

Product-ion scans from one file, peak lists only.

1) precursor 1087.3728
<mz_array>1046.6071 803.4177 781.6808 781.4389 763.4277 705.3838 621.3264</mz_array>
<intensity_array>0.054 0.125 0.011 0.989 1.000 0.077 0.128</intensity_array>

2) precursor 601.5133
<mz_array>370.0366 352.0248 317.0110 295.0755 295.0255 289.0158 278.0234 261.0196 212.9853 194.9746 189.9602 179.9815 177.9722 149.9763 123.0447 120.9734 95.0494 67.0540</mz_array>
<intensity_array>0.348 0.231 0.094 0.028 0.042 0.186 0.454 0.096 0.679 1.000 0.018 0.027 0.294 0.258 0.237 0.274 0.117 0.058</intensity_array>

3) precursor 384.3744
<mz_array>379.2227 356.2783 338.2683 296.2588 289.2163 278.2484 67.0542</mz_array>
<intensity_array>0.014 0.030 0.132 0.774 0.012 1.000 0.029</intensity_array>

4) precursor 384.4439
<mz_array>379.2227 356.2783 338.2683 308.2570 296.2588 289.2163 278.2484 133.1016 67.0542</mz_array>
<intensity_array>0.014 0.030 0.132 0.069 0.774 0.012 1.000 0.101 0.029</intensity_array>

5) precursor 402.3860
<mz_array>384.4441 384.2765 366.2642 356.2783 338.2683 324.2535 322.2694 320.2588 308.2570 296.2588 289.2163 278.2484 271.2066 133.1016 113.0961 67.0542</mz_array>
<intensity_array>0.011 0.493 0.127 0.030 0.132 0.226 0.012 0.282 0.069 0.774 0.012 1.000 0.028 0.101 0.016 0.029</intensity_array>

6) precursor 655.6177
<mz_array>615.2863 596.2612 402.2837 384.2728 342.2621</mz_array>
<intensity_array>0.593 0.691 0.427 0.904 1.000</intensity_array>

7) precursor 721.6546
<mz_array>721.6534 719.3972 663.3741 579.3175 413.3041 395.2947 377.2838 309.1188 271.2066 255.2077 255.0870 253.1968 163.0612 147.0659 129.0551 127.0396 85.0288 71.0496</mz_array>
<intensity_array>0.080 0.038 0.456 0.886 0.083 0.197 0.031 0.024 0.259 0.027 0.027 1.000 0.027 0.079 0.211 0.026 0.171 0.031</intensity_array>

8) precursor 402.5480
<mz_array>395.2933 384.4441 384.2765 356.2783 338.2683 296.2588 289.2163 278.2484 133.1016 113.0961 67.0542</mz_array>
<intensity_array>0.013 0.011 0.493 0.030 0.132 0.774 0.012 1.000 0.101 0.016 0.029</intensity_array>

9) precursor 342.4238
<mz_array>329.0535 319.2017 276.0986 267.0658 249.1225 197.0228 185.0097</mz_array>
<intensity_array>0.029 1.000 0.084 0.252 0.229 0.034 0.080</intensity_array>

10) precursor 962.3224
<mz_array>920.5589 875.3046 849.2357 703.4019 251.1792</mz_array>
<intensity_array>0.046 0.060 0.041 1.000 0.053</intensity_array>

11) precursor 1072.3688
<mz_array>988.5994</mz_array>
<intensity_array>1.000</intensity_array>

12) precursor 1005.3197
<mz_array>978.5625 973.5990 929.2912 901.2964 884.4485 855.2239 818.4966 719.3999</mz_array>
<intensity_array>0.096 0.023 0.083 1.000 0.107 0.104 0.089 0.774</intensity_array>

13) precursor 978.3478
<mz_array>930.4873 904.2965 887.2908</mz_array>
<intensity_array>0.189 0.062 1.000</intensity_array>

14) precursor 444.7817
<mz_array>329.1177 287.0817 277.0944 196.0180 133.9815</mz_array>
<intensity_array>0.107 0.098 0.045 0.016 1.000</intensity_array>

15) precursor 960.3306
<mz_array>896.4017 864.4693 855.2963 851.3767 838.4671 797.4330 709.4493 596.3652 431.2888 304.2837</mz_array>
<intensity_array>0.039 1.000 0.202 0.021 0.029 0.049 0.044 0.043 0.088 0.090</intensity_array>

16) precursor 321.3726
<mz_array>321.3725 303.2068 285.1027 262.1803 238.1119 232.1202 203.0154 191.0145 180.1390 178.1580 174.0123 124.0759 98.0604</mz_array>
<intensity_array>0.149 0.805 0.624 0.144 0.243 0.497 0.079 0.101 1.000 0.047 0.389 0.874 0.087</intensity_array>

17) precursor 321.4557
<mz_array>303.2068 285.1027 262.1803 232.1202 191.0145 180.1390 178.1580 174.0123 124.0759 98.0604</mz_array>
<intensity_array>0.805 0.624 0.144 0.497 0.101 1.000 0.047 0.389 0.874 0.087</intensity_array>

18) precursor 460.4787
<mz_array>445.2541 442.2819 439.2438 426.2853 425.2511 424.2695 421.2874 420.2710 414.2850 400.2692 396.2732 382.2593 378.2619 372.2732 364.2480 354.2635 338.2676 336.2529 318.2430 312.2525 294.2417 192.1382</mz_array>
<intensity_array>0.073 1.000 0.156 0.064 0.475 0.049 0.109 0.139 0.090 0.571 0.058 0.334 0.208 0.050 0.096 0.353 0.078 0.392 0.069 0.153 0.385 0.023</intensity_array>

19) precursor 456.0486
<mz_array>411.0238 376.0119 335.0219 330.0061 317.0110 306.0191 298.9969 297.0064 289.0158 288.9905 286.0126 283.9990 278.9814 278.0234 271.9987 261.9960 238.9762 236.9811 226.9763 166.9558 113.0351 67.0540</mz_array>
<intensity_array>0.084 0.320 0.168 0.170 0.171 0.429 0.290 0.094 0.336 0.187 0.094 0.292 0.232 0.821 0.128 0.104 0.343 0.113 0.149 0.304 1.000 0.105</intensity_array>

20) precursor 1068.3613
<mz_array>1023.4565 934.5791 914.4955 439.2436</mz_array>
<intensity_array>1.000 0.061 0.045 0.099</intensity_array>

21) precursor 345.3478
<mz_array>334.2353 330.2304 327.2419 274.1691 271.2171 259.1446 245.2027 244.1946 241.1340 231.1862 229.1714 200.1308 189.1382 187.1235 174.2269 174.1166 170.9948 161.1071 149.1082 147.0914 134.0969 122.0971</mz_array>
<intensity_array>0.390 0.200 0.026 0.500 0.187 0.259 0.907 0.642 0.094 0.568 0.470 0.045 0.026 0.131 0.021 1.000 0.051 0.247 0.189 0.081 0.035 0.071</intensity_array>

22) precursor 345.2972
<mz_array>334.2353 330.2304 327.2419 319.1878 274.1691 271.2171 259.1446 245.2027 244.1946 241.1340 231.1862 229.1714 200.1308 189.1382 187.1235 174.2269 174.1166 161.1071 149.1082 147.0914 134.0969 122.0971</mz_array>
<intensity_array>0.390 0.200 0.026 0.016 0.500 0.187 0.259 0.907 0.642 0.094 0.568 0.470 0.045 0.026 0.131 0.021 1.000 0.247 0.189 0.081 0.035 0.071</intensity_array>

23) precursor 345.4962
<mz_array>334.2353 330.2304 327.2419 319.1878 274.1691 271.2171 259.1446 245.2027 244.1946 241.1340 231.1862 229.1714 200.1308 189.1382 187.1235 174.2269 174.1166 161.1071 149.1082 147.0914 134.0969 122.0971</mz_array>
<intensity_array>0.390 0.200 0.026 0.016 0.500 0.187 0.259 0.907 0.642 0.094 0.568 0.470 0.045 0.026 0.131 0.021 1.000 0.247 0.189 0.081 0.035 0.071</intensity_array>

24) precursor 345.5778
<mz_array>334.2353 330.2304 327.2419 319.1878 274.1691 267.0678 259.1446 245.2027 244.1946 229.1714 200.1308 197.0224 189.1382 187.1235 174.2269 174.1166 149.1082 134.0969 122.0971</mz_array>
<intensity_array>0.390 0.200 0.026 0.016 0.500 0.012 0.259 0.907 0.642 0.470 0.045 0.013 0.026 0.131 0.021 1.000 0.189 0.035 0.071</intensity_array>

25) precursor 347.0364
<mz_array>345.4156 345.2583 334.2353 330.2304 327.2419 274.1691 271.2171 259.1446 245.2027 244.1946 241.1340 231.1862 229.1714 200.1308 189.1382 187.1235 174.1166 161.1071 149.1082 147.0914 134.0969 122.0971</mz_array>
<intensity_array>0.038 1.000 0.191 0.098 0.013 0.244 0.091 0.126 0.443 0.313 0.046 0.277 0.229 0.022 0.013 0.064 0.489 0.121 0.092 0.039 0.017 0.035</intensity_array>

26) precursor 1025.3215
<mz_array>1018.5802 995.5769 815.2996</mz_array>
<intensity_array>0.303 0.030 1.000</intensity_array>

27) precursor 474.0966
<mz_array>474.0936 453.2576 419.0408 219.1018</mz_array>
<intensity_array>0.657 0.674 0.199 1.000</intensity_array>

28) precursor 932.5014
<mz_array>932.5002 134.0605</mz_array>
<intensity_array>1.000 0.026</intensity_array>

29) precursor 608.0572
<mz_array>608.0566 589.0476 520.0290 519.0981 503.0274 472.9905 458.0044 422.9997 411.0238 361.0393 344.9694</mz_array>
<intensity_array>0.158 0.045 0.106 0.149 0.304 0.049 0.372 0.096 0.155 0.090 1.000</intensity_array>

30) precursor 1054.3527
<mz_array>1049.4717 1021.6244 945.5603 932.5002 915.3053 877.3003 763.4132 753.4402 735.4286</mz_array>
<intensity_array>0.606 0.221 0.062 1.000 0.615 0.091 0.192 0.145 0.121</intensity_array>
